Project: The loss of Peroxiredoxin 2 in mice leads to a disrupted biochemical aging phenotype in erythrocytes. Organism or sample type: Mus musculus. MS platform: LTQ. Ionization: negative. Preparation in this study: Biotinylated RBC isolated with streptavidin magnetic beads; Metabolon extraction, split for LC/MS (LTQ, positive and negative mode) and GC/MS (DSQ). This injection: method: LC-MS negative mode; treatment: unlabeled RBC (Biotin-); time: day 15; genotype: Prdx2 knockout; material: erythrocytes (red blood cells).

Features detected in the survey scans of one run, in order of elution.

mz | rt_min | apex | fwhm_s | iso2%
266.6 | 3.68 | 2.0e3 | 3 | -
477.9 | 3.68 | 1.1e3 | 3 | -
387.6 | 3.68 | 1.1e3 | 3 | -
518.2 | 3.68 | 1.0e3 | 7 | -
522.9 | 3.69 | 1.0e3 | 4 | -
477.3 | 3.69 | 1.0e3 | 5 | -
480.0 | 3.69 | 9.9e2 | 6 | -
501.5 | 3.70 | 1.2e3 | 6 | -
398.8 | 3.70 | 1.1e3 | 5 | -
342.5 | 3.70 | 1.0e3 | 6 | -
329.1 | 3.70 | 1.2e3 | 4 | -
433.9 | 3.70 | 1.2e3 | 4 | -
487.6 | 3.70 | 9.8e2 | 3 | -
267.0 | 3.71 | 2.2e3 | 8 | -
246.9 | 3.72 | 1.8e3 | 2 | -
386.6 | 3.72 | 1.1e3 | 4 | -
462.6 | 3.72 | 9.7e2 | 5 | -
360.7 | 3.73 | 1.2e3 | 5 | -
478.5 | 3.73 | 1.1e3 | 5 | -
370.2 | 3.73 | 1.1e3 | 6 | -
481.8 | 3.73 | 9.7e2 | 5 | -
144.3 | 3.74 | 3.8e3 | 6 | -
378.9 | 3.74 | 1.3e3 | 14 | -
300.7 | 3.74 | 1.2e3 | 2 | -
412.6 | 3.74 | 1.2e3 | 8 | -
258.4 | 3.74 | 1.1e3 | 8 | -
309.0 | 3.74 | 1.1e3 | 8 | -
482.7 | 3.74 | 1.0e3 | 2 | -
293.2 | 3.74 | 1.3e3 | 4 | -
432.6 | 3.74 | 1.2e3 | 8 | -
327.6 | 3.74 | 1.2e3 | 6 | -
308.1 | 3.74 | 1.2e3 | 2 | -
517.3 | 3.74 | 1.1e3 | 7 | -
629.4 | 3.74 | 9.9e2 | 2 | -
250.2 | 3.76 | 2.7e3 | 5 | -
434.6 | 3.76 | 1.8e3 | 4 | -
620.6 | 3.76 | 9.6e2 | 3 | -
417.7 | 3.77 | 1.8e3 | 11 | -
446.9 | 3.77 | 1.6e3 | 2 | -
368.4 | 3.77 | 9.7e2 | 3 | -
264.9 | 3.77 | 1.3e3 | 9 | -
402.8 | 3.77 | 1.1e3 | 4 | -
524.3 | 3.78 | 1.4e3 | 3 | -
332.7 | 3.78 | 1.4e3 | 15 | -
460.9 | 3.78 | 1.2e3 | 8 | -
392.4 | 3.78 | 1.2e3 | 4 | -
515.9 | 3.78 | 1.2e3 | 4 | -
497.0 | 3.78 | 1.1e3 | 2 | -
420.0 | 3.78 | 1.1e3 | 3 | -
658.3 | 3.78 | 1.1e3 | 4 | -
590.3 | 3.79 | 1.7e3 | 2 | -
236.1 | 3.79 | 1.2e3 | 5 | -
546.6 | 3.79 | 9.6e2 | 2 | -
120.3 | 3.80 | 2.4e3 | 5 | -
517.9 | 3.80 | 9.9e2 | 3 | -
363.6 | 3.80 | 9.9e2 | 3 | -
301.1 | 3.80 | 2.7e3 | 3 | -
538.1 | 3.80 | 1.3e3 | 3 | -
343.1 | 3.80 | 1.1e3 | 3 | -
274.5 | 3.80 | 1.1e3 | 4 | -
273.0 | 3.81 | 2.1e3 | 6 | -
500.3 | 3.81 | 2.1e3 | 4 | -
440.1 | 3.81 | 1.5e3 | 2 | -
204.1 | 3.82 | 2.2e3 | 4 | -
262.1 | 3.82 | 1.8e3 | 4 | -
429.7 | 3.82 | 1.7e3 | 5 | -
345.1 | 3.82 | 1.3e3 | 4 | -
448.4 | 3.82 | 1.2e3 | 3 | -
414.4 | 3.82 | 1.1e3 | 2 | -
427.8 | 3.82 | 1.0e3 | 4 | -
259.0 | 3.82 | 1.0e3 | 7 | -
416.6 | 3.82 | 1.0e3 | 4 | -
281.2 | 3.83 | 1.3e4 | 2 | -
590.0 | 3.83 | 1.9e3 | 2 | -
417.0 | 3.83 | 1.5e3 | 5 | -
298.5 | 3.83 | 1.2e3 | 6 | -
324.6 | 3.83 | 1.1e3 | 8 | -
458.9 | 3.83 | 1.0e3 | 6 | -
387.0 | 3.83 | 9.5e2 | 9 | -
371.8 | 3.83 | 1.2e3 | 3 | -
387.5 | 3.83 | 1.2e3 | 4 | -
395.7 | 3.83 | 1.2e3 | 5 | -
444.4 | 3.83 | 1.1e3 | 5 | -
300.5 | 3.83 | 9.9e2 | 10 | -
302.9 | 3.84 | 1.6e3 | 4 | -
240.2 | 3.84 | 1.2e3 | 9 | -
501.2 | 3.84 | 1.1e3 | 8 | -
532.4 | 3.84 | 1.1e3 | 4 | -
512.2 | 3.84 | 9.8e2 | 3 | -
386.7 | 3.84 | 9.8e2 | 2 | -
480.7 | 3.85 | 1.8e3 | 4 | -
500.1 | 3.85 | 1.7e3 | 6 | -
472.7 | 3.85 | 1.0e3 | 3 | -
471.7 | 3.85 | 1.0e3 | 5 | -
462.3 | 3.86 | 1.6e3 | 3 | -
434.7 | 3.86 | 1.3e3 | 4 | -
385.1 | 3.86 | 1.1e3 | 5 | -
363.2 | 3.86 | 1.1e3 | 5 | -
313.1 | 3.87 | 3.5e3 | 3 | -
328.1 | 3.87 | 1.3e3 | 6 | -
413.5 | 3.87 | 1.1e3 | 5 | -
335.6 | 3.87 | 1.0e3 | 5 | -
316.6 | 3.88 | 3.3e3 | 4 | -
340.9 | 3.88 | 1.6e3 | 4 | -
426.6 | 3.88 | 1.0e3 | 4 | -
559.1 | 3.88 | 9.9e2 | 3 | -
228.2 | 3.89 | 3.0e3 | 8 | -
456.2 | 3.89 | 1.9e3 | 4 | -
156.2 | 3.89 | 1.8e3 | 13 | -
434.2 | 3.89 | 1.4e3 | 5 | -
303.3 | 3.89 | 1.3e3 | 9 | -
110.2 | 3.89 | 1.0e3 | 7 | -
296.3 | 3.89 | 9.5e2 | 4 | -
415.5 | 3.90 | 1.1e3 | 2 | -
523.9 | 3.90 | 1.4e3 | 5 | -
370.1 | 3.90 | 9.9e2 | 5 | -
367.8 | 3.90 | 9.7e2 | 4 | -
463.7 | 3.91 | 1.0e3 | 3 | -
370.8 | 3.92 | 1.6e3 | 2 | -
367.5 | 3.92 | 1.2e3 | 6 | -
376.5 | 3.92 | 1.2e3 | 4 | -
448.0 | 3.92 | 1.0e3 | 6 | -
364.2 | 3.93 | 2.8e3 | 12 | -
477.3 | 3.93 | 1.7e3 | 2 | -
272.4 | 3.93 | 1.6e3 | 10 | -
500.1 | 3.93 | 1.4e3 | 3 | -
264.6 | 3.93 | 1.4e3 | 4 | -
411.7 | 3.93 | 1.4e3 | 2 | -
526.7 | 3.93 | 9.6e2 | 4 | -
412.9 | 3.93 | 1.2e3 | 7 | -
352.6 | 3.93 | 1.1e3 | 4 | -
502.7 | 3.93 | 9.6e2 | 3 | -
468.6 | 3.94 | 1.5e3 | 3 | -
424.8 | 3.94 | 1.2e3 | 5 | -
273.1 | 3.95 | 1.4e3 | 3 | -
431.8 | 3.95 | 9.8e2 | 8 | -
202.3 | 3.96 | 2.7e3 | 2 | -
344.9 | 3.96 | 1.8e3 | 2 | -
456.7 | 3.96 | 1.8e3 | 6 | -
407.2 | 3.96 | 1.2e3 | 3 | -
310.2 | 3.96 | 1.2e3 | 1 | -
279.2 | 3.96 | 1.9e3 | 16 | -
378.7 | 3.96 | 1.3e3 | 6 | -
428.4 | 3.96 | 1.3e3 | 1 | -
528.2 | 3.96 | 1.1e3 | 5 | -
365.2 | 3.96 | 1.1e3 | 5 | -
339.4 | 3.96 | 1.0e3 | 5 | -
370.5 | 3.96 | 1.0e3 | 8 | -
354.0 | 3.96 | 9.8e2 | 3 | -
549.2 | 3.96 | 9.6e2 | 3 | -
242.3 | 3.97 | 9.6e3 | 2 | -
390.0 | 3.97 | 9.8e2 | 4 | -
356.6 | 3.98 | 2.9e3 | 18 | -
298.3 | 3.98 | 2.0e3 | 3 | -
308.5 | 3.98 | 1.5e3 | 12 | -
482.7 | 3.98 | 1.3e3 | 3 | -
435.5 | 3.98 | 1.0e3 | 6 | -
341.2 | 3.99 | 2.4e3 | 2 | -
392.5 | 3.99 | 1.2e3 | 13 | -
476.4 | 3.99 | 1.1e3 | 7 | -
288.6 | 3.99 | 9.9e2 | 5 | -
395.1 | 3.99 | 9.6e2 | 5 | -
531.5 | 3.99 | 9.5e2 | 2 | -
518.1 | 3.99 | 2.2e3 | 6 | -
237.1 | 3.99 | 1.5e3 | 10 | -
441.7 | 3.99 | 1.4e3 | 3 | -
226.2 | 3.99 | 1.3e3 | 10 | -
194.9 | 4.00 | 4.0e3 | 4 | -
396.6 | 4.01 | 1.7e3 | 8 | -
398.7 | 4.01 | 1.3e3 | 5 | -
386.7 | 4.01 | 1.0e3 | 4 | -
258.2 | 4.01 | 1.0e3 | 6 | -
385.7 | 4.01 | 9.6e2 | 2 | -
259.3 | 4.02 | 2.8e3 | 2 | -
414.9 | 4.02 | 1.2e3 | 3 | -
300.2 | 4.02 | 1.1e3 | 5 | -
286.6 | 4.03 | 1.9e3 | 8 | -
272.8 | 4.03 | 1.8e3 | 5 | -
376.9 | 4.03 | 1.3e3 | 3 | -
563.7 | 4.03 | 1.0e3 | 3 | -
312.5 | 4.03 | 3.8e3 | 16 | -
418.2 | 4.03 | 3.2e3 | 9 | -
440.5 | 4.03 | 2.4e3 | 26 | -
540.5 | 4.03 | 1.4e3 | 5 | -
290.9 | 4.03 | 1.3e3 | 2 | -
484.7 | 4.03 | 1.2e3 | 9 | -
313.2 | 4.04 | 9.5e3 | 3 | -
314.1 | 4.04 | 3.6e3 | 3 | -
400.9 | 4.04 | 2.2e3 | 17 | -
389.1 | 4.04 | 1.7e3 | 2 | -
252.1 | 4.04 | 1.7e3 | 8 | -
442.8 | 4.04 | 1.5e3 | 3 | -
424.5 | 4.04 | 1.2e3 | 3 | -
478.5 | 4.04 | 1.2e3 | 11 | -
462.7 | 4.04 | 1.0e3 | 7 | -
240.1 | 4.04 | 9.7e2 | 4 | -
215.2 | 4.05 | 4.3e3 | 2 | -
293.3 | 4.05 | 2.6e3 | 7 | -
231.1 | 4.05 | 2.4e3 | 5 | -
192.1 | 4.05 | 2.2e3 | 3 | -
